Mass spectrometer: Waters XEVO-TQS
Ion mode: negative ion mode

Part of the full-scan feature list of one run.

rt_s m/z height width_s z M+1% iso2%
540 287.127 1.5e6 24 - - -
540 127.845 1.4e6 47 - - -
540 136.616 1.2e6 42 - - -
540 293.145 1.2e6 32 - - -
540 97.049 1.2e6 24 - - -
540 96.921 1.1e6 26 - - -
540 265.553 9.9e5 21 - - -
543 286.743 1.5e6 47 - - -
543 195.964 1.4e6 24 - - -
543 116.384 1.3e6 34 - - -
543 233.224 1.1e6 18 - - -
543 195.708 1.0e6 55 - - -
543 155.246 9.8e5 18 - - -
545 288.728 9.6e5 18 - - -
548 287.191 1.2e6 37 - - -
551 232.519 1.7e6 71 - - -
551 272.851 1.7e6 18 - - -
551 140.841 1.7e6 21 - - -
551 286.679 1.5e6 53 - - -
551 233.352 1.4e6 21 - - -
551 240.842 1.0e6 13 - - -
553 209.216 1.7e6 24 - - -
553 272.979 1.6e6 16 - - -
553 268.882 1.4e6 24 - - -
553 272.595 1.2e6 21 - - -
553 210.561 1.2e6 42 - - -
553 272.659 1.2e6 29 - - -
553 227.270 1.1e6 32 - - -
553 76.625 8.5e5 18 - - -
556 114.464 1.6e6 32 - - -
556 154.478 1.4e6 34 - - -
556 120.866 1.4e6 32 - - -
556 267.282 8.3e5 21 - - -
556 172.340 8.0e5 13 - - -
556 250.829 7.9e5 32 - - -
559 286.871 1.6e6 55 - - -
559 286.487 1.6e6 40 - - -
559 286.807 1.3e6 16 - - -
559 292.761 1.1e6 58 - - -
559 194.299 1.0e6 26 - - -
561 208.448 1.5e6 16 - - -
561 133.991 1.2e6 16 - - -
564 154.542 1.6e6 47 - - -
564 256.142 1.5e6 21 - - -
564 269.074 1.4e6 26 - - -
564 156.975 1.3e6 37 - - -
564 632.092 1.1e6 11 - - -
567 165.234 1.4e6 16 - - -
567 286.935 1.4e6 42 - - -
567 134.183 1.3e6 24 - - -
567 61.451 1.1e6 26 - - -
567 140.585 1.0e6 26 - - -
569 240.906 1.7e6 21 - - -
569 293.017 1.5e6 40 - - -
569 267.218 9.7e5 16 - - -
572 216.578 1.6e6 24 - - -
574 256.270 1.6e6 37 - - -
574 287.063 1.5e6 63 - - -
574 267.154 1.2e6 32 - - -
574 632.540 9.4e5 24 - - -
577 293.401 1.3e6 37 - - -
577 452.030 1.2e6 34 - - -
580 293.337 1.1e6 34 - - -
582 632.348 1.7e6 37 - - -
585 266.769 1.1e6 16 - - -
585 134.887 1.0e6 45 - - -
588 92.759 1.3e6 13 - - -
590 135.847 1.6e6 29 - - -
590 284.182 1.5e6 74 - - -
590 249.164 1.5e6 13 - - -
593 241.226 1.6e6 34 - - -
596 276.756 1.6e6 32 - - -
596 197.244 1.5e6 55 - - -
596 478.979 1.4e6 32 - - -
596 92.695 1.1e6 32 - - -
596 232.839 1.0e6 24 - - -
598 76.625 1.6e6 26 - - -
598 185.080 1.4e6 50 - - -
598 499.207 1.4e6 21 - - -
598 184.760 9.9e5 13 - - -
598 281.173 8.1e5 16 - - -
601 136.872 1.1e6 21 - - -
603 268.818 1.7e6 32 - - -
603 265.425 1.4e6 16 - - -
603 185.016 1.4e6 21 - - -
606 93.016 1.5e6 18 - - -
606 268.946 1.5e6 42 - - -
606 137.128 1.5e6 40 - - -
606 452.030 1.3e6 13 - - -
606 61.451 1.2e6 42 - - -
609 498.759 1.6e6 26 - - -
609 195.068 1.5e6 21 - - -
609 241.162 1.2e6 34 - - -
609 293.145 1.1e6 29 - - -
609 134.055 9.9e5 40 - - -
609 92.631 9.3e5 24 - - -
609 136.680 9.3e5 40 - - -
611 281.109 1.7e6 18 - - -
611 77.073 1.7e6 76 - - -
611 269.138 1.4e6 76 - - -
611 137.064 1.3e6 16 - - -
611 248.844 1.1e6 37 - - -
614 226.950 1.7e6 79 - - -
614 311.198 1.6e6 69 - - -
614 93.144 1.5e6 58 - - -
614 311.454 1.5e6 21 - - -
614 479.683 1.4e6 92 - - -
614 477.635 1.3e6 47 - - -
614 325.089 1.3e6 58 - - -
614 325.217 1.0e6 21 - - -
614 266.513 1.0e6 29 - - -
614 311.133 1.0e6 18 - - -
614 498.439 1.0e6 50 - - -
617 498.311 1.2e6 24 - - -
617 170.868 1.2e6 21 - - -
617 452.158 1.1e6 26 - - -
619 269.202 1.7e6 108 - - -
619 480.067 1.1e6 18 - - -
622 479.491 1.7e6 34 - - -
622 293.273 1.7e6 24 - - -
622 425.016 1.4e6 16 - - -
622 133.863 1.2e6 42 - - -
622 453.246 1.1e6 24 - - -
624 134.183 1.7e6 26 - - -
624 268.818 1.6e6 24 - - -
624 451.774 1.4e6 29 - - -
624 185.208 1.4e6 26 - - -
627 241.034 1.5e6 13 - - -
627 116.576 1.1e6 24 - - -
627 632.540 1.0e6 21 - - -
630 367.340 1.6e6 24 - - -
630 134.695 1.4e6 37 - - -
630 280.853 1.4e6 16 - - -
630 172.468 1.3e6 40 - - -
630 93.272 1.3e6 34 - - -
630 292.697 8.1e5 37 - - -
632 292.825 1.3e6 16 - - -
632 196.732 1.3e6 37 - - -
632 196.796 1.3e6 13 - - -
632 339.045 1.2e6 29 - - -
635 284.502 1.5e6 61 - - -
635 241.354 1.5e6 34 - - -
635 135.975 1.4e6 42 - - -
638 151.725 1.6e6 95 - - -
638 151.789 1.6e6 66 - - -
638 292.889 1.5e6 24 - - -
638 421.816 1.5e6 26 - - -
638 151.597 1.4e6 79 - - -
638 248.780 1.4e6 29 - - -
638 421.047 1.4e6 21 - - -
638 199.229 1.4e6 34 - - -
638 240.970 1.3e6 21 - - -
640 156.847 1.7e6 26 - - -
640 324.897 1.6e6 18 - - -
640 256.526 1.3e6 13 - - -
640 264.529 1.3e6 21 - - -
640 632.412 1.1e6 24 - - -
643 135.783 1.7e6 69 - - -
643 172.916 1.7e6 76 - - -
643 135.847 1.6e6 55 - - -
643 184.952 1.5e6 24 - - -
643 267.282 1.4e6 16 - - -
643 136.808 1.3e6 18 - - -
643 421.944 1.2e6 24 - - -
643 253.261 1.2e6 18 - - -
643 135.079 1.1e6 13 - - -
643 275.028 9.4e5 42 - - -
643 134.887 9.2e5 34 - - -
646 227.014 1.6e6 24 - - -
646 116.833 1.6e6 26 - - -
646 424.888 1.5e6 11 - - -
646 268.754 1.4e6 26 - - -
646 269.266 1.4e6 40 - - -
646 156.975 1.1e6 45 - - -
646 277.076 1.1e6 34 - - -
646 146.923 9.0e5 24 - - -
648 133.735 1.7e6 42 - - -
648 293.209 1.5e6 69 - - -
648 118.753 1.5e6 53 - - -
648 280.917 1.2e6 74 - - -
648 297.050 1.2e6 40 - - -
648 117.217 1.2e6 21 - - -
651 283.990 1.3e6 32 - - -
651 275.092 1.0e6 29 - - -
651 576.468 1.0e6 18 - - -
651 576.212 8.1e5 18 - - -
653 136.936 1.6e6 32 - - -
653 152.301 1.6e6 32 - - -
653 241.290 1.5e6 69 - - -
653 325.281 1.4e6 45 - - -
653 632.284 1.2e6 29 - - -
653 241.482 1.1e6 29 - - -
653 576.404 1.1e6 21 - - -
653 169.203 1.1e6 24 - - -
656 134.183 1.3e6 26 - - -
656 135.655 1.2e6 50 - - -
656 311.005 1.0e6 32 - - -
659 133.991 1.7e6 66 - - -
659 297.242 1.4e6 29 - - -
659 264.593 1.3e6 47 - - -
659 293.273 1.3e6 29 - - -
659 227.334 1.2e6 13 - - -
661 116.704 1.7e6 42 - - -
661 268.818 1.6e6 40 - - -
661 137.128 1.3e6 26 - - -
661 116.576 1.1e6 40 - - -
661 257.167 8.3e5 18 - - -
667 338.917 1.3e6 21 - - -
667 267.282 1.3e6 29 - - -
667 136.744 1.2e6 34 - - -
667 157.167 1.0e6 18 - - -
669 135.975 1.7e6 21 - - -
669 136.168 1.7e6 100 - - -
669 576.468 1.4e6 18 - - -
669 690.915 1.2e6 16 - - -
672 117.153 1.5e6 37 - - -
672 632.540 1.4e6 26 - - -
672 135.591 1.2e6 26 - - -
672 227.398 1.2e6 16 - - -
672 135.911 9.9e5 18 - - -
675 422.392 1.5e6 16 - - -
675 499.015 1.4e6 116 - - -
675 268.882 1.1e6 24 - - -
675 254.542 1.1e6 21 - - -
677 479.555 1.7e6 34 - - -
677 93.272 1.1e6 29 - - -
677 576.148 7.7e5 24 - - -
680 147.115 1.2e6 21 - - -
680 248.908 1.1e6 13 - - -
680 200.958 1.1e6 18 - - -
682 114.528 1.7e6 82 - - -
682 241.226 1.7e6 26 - - -
682 269.266 1.4e6 24 - - -
685 282.582 1.7e6 53 - - -
685 137.064 1.7e6 40 - - -
685 325.153 1.2e6 21 - - -
685 366.891 1.1e6 40 - - -
688 268.690 1.5e6 24 - - -
688 452.030 1.5e6 21 - - -
688 269.138 1.4e6 66 - - -
688 274.964 1.4e6 29 - - -
688 576.084 1.2e6 26 - - -
688 422.136 1.1e6 32 - - -
690 137.256 1.6e6 29 - - -
690 241.162 1.3e6 13 - - -
690 118.817 1.2e6 32 - - -
693 451.902 1.6e6 16 - - -
693 325.089 1.6e6 45 - - -
693 172.724 1.6e6 45 - - -
693 366.827 1.3e6 45 - - -
693 168.819 1.3e6 34 - - -
693 138.024 1.0e6 24 - - -
696 248.844 1.2e6 40 - - -
696 88.790 1.1e6 45 - - -
696 135.655 9.5e5 18 - - -
698 146.731 1.3e6 24 - - -
698 421.880 1.2e6 32 - - -
701 240.842 1.5e6 32 - - -
701 293.209 1.4e6 40 - - -
701 88.982 1.3e6 32 - - -
701 241.354 1.2e6 26 - - -
701 125.796 1.2e6 16 - - -
704 257.039 1.7e6 18 - - -
704 168.755 1.6e6 34 - - -
704 137.704 1.6e6 45 - - -
704 172.660 1.6e6 13 - - -
704 451.774 1.4e6 26 - - -
704 268.946 1.4e6 13 - - -
704 253.133 1.4e6 45 - - -
704 137.128 1.2e6 37 - - -
704 199.165 1.2e6 40 - - -
706 478.979 1.7e6 24 - - -
706 248.652 1.5e6 29 - - -
706 266.641 1.5e6 61 - - -
706 123.747 1.5e6 24 - - -
706 269.394 1.2e6 21 - - -
706 253.005 1.1e6 47 - - -
709 266.513 1.6e6 32 - - -
709 136.552 1.1e6 61 - - -
709 576.340 9.7e5 26 - - -
709 89.110 9.6e5 34 - - -
709 451.966 9.4e5 21 - - -
711 284.374 1.4e6 16 - - -
711 217.795 1.1e6 42 - - -
711 248.716 1.0e6 21 - - -
711 181.111 7.6e5 18 - - -
714 156.783 1.7e6 26 - - -
714 367.083 1.5e6 34 - - -
714 157.231 1.3e6 18 - - -
717 249.100 1.2e6 21 - - -
717 215.042 8.3e5 32 - - -
719 89.174 1.5e6 18 - - -
719 421.944 1.3e6 18 - - -
722 170.868 1.6e6 50 - - -
722 135.911 1.6e6 111 - - -
722 266.961 1.4e6 18 - - -
722 140.457 1.4e6 26 - - -
722 88.854 1.3e6 71 - - -
722 227.014 1.3e6 13 - - -
722 117.089 1.1e6 21 - - -
725 147.051 1.6e6 55 - - -
725 227.398 1.5e6 29 - - -
725 152.301 1.4e6 18 - - -
725 311.070 1.3e6 34 - - -
725 265.169 1.1e6 21 - - -
727 119.009 1.7e6 32 - - -
727 116.704 1.5e6 24 - - -
727 88.726 1.4e6 16 - - -
727 268.690 1.2e6 18 - - -
727 576.148 1.0e6 24 - - -
730 226.822 1.4e6 18 - - -
730 452.350 1.4e6 18 - - -
730 115.168 1.4e6 37 - - -
730 240.970 1.3e6 32 - - -
730 299.034 1.3e6 32 - - -
730 136.744 1.1e6 40 - - -
730 137.192 1.1e6 42 - - -
733 218.051 1.3e6 21 - - -
733 161.008 9.7e5 26 - - -
735 217.475 1.7e6 18 - - -
735 119.073 1.6e6 26 - - -
735 93.144 1.6e6 84 - - -
735 201.278 1.6e6 24 - - -
735 252.813 1.4e6 16 - - -
735 281.109 1.3e6 18 - - -
735 186.809 1.0e6 18 - - -
735 136.232 9.6e5 40 - - -
738 479.043 1.7e6 13 - - -
738 451.710 1.7e6 13 - - -
738 292.889 1.4e6 29 - - -
738 124.003 1.4e6 47 - - -
738 292.825 1.2e6 18 - - -
738 174.645 1.1e6 18 - - -
738 116.512 1.1e6 18 - - -
738 157.103 1.1e6 18 - - -
738 248.972 1.0e6 21 - - -
738 280.917 1.0e6 32 - - -
738 184.888 9.9e5 18 - - -
738 632.668 8.6e5 21 - - -
740 151.725 1.7e6 29 - - -
740 268.946 1.6e6 34 - - -
740 168.819 1.6e6 32 - - -
740 158.896 1.5e6 24 - - -
740 170.996 1.4e6 13 - - -
740 123.619 1.2e6 21 - - -
740 256.590 1.0e6 26 - - -
743 146.731 1.6e6 45 - - -
743 136.872 1.5e6 61 - - -
743 498.311 1.4e6 55 - - -
743 248.908 1.2e6 37 - - -
746 265.233 1.6e6 16 - - -
746 338.917 1.5e6 24 - - -
746 309.277 1.5e6 26 - - -
746 632.412 1.4e6 13 - - -
746 160.816 1.2e6 24 - - -
746 217.923 1.2e6 16 - - -
746 164.978 1.2e6 24 - - -
746 173.044 9.8e5 13 - - -
748 227.206 1.5e6 45 - - -
748 116.897 1.5e6 97 - - -
748 241.162 1.3e6 58 - - -
751 632.476 1.6e6 34 - - -
751 267.282 1.5e6 21 - - -
751 156.719 1.5e6 42 - - -
751 118.881 1.4e6 29 - - -
751 174.901 1.4e6 42 - - -
751 499.207 1.2e6 16 - - -
754 200.637 1.7e6 53 - - -
754 200.958 1.6e6 100 - - -
754 269.138 1.6e6 18 - - -
754 123.875 1.3e6 24 - - -
754 158.639 1.3e6 24 - - -
754 292.697 1.2e6 29 - - -
754 196.924 1.2e6 24 - - -
754 200.701 9.4e5 13 - - -
756 156.975 1.6e6 97 - - -
756 115.232 1.6e6 58 - - -
756 125.924 1.4e6 55 - - -
756 158.575 1.4e6 18 - - -
756 269.074 1.3e6 16 - - -
756 217.731 1.2e6 18 - - -
756 134.055 1.0e6 21 - - -
759 175.029 1.4e6 24 - - -
759 265.105 1.3e6 42 - - -
759 126.052 1.1e6 18 - - -
759 134.503 8.1e5 21 - - -
761 115.168 1.7e6 74 - - -
761 275.092 1.2e6 24 - - -
764 451.710 1.5e6 21 - - -
764 116.512 1.1e6 18 - - -
767 137.192 1.7e6 24 - - -
767 119.137 1.6e6 29 - - -
767 171.252 1.6e6 21 - - -
767 266.577 1.5e6 47 - - -
767 249.164 1.1e6 32 - - -
769 170.676 1.4e6 61 - - -
769 170.612 1.4e6 21 - - -
769 125.988 1.4e6 34 - - -
769 89.046 1.3e6 63 - - -
769 151.597 1.1e6 21 - - -
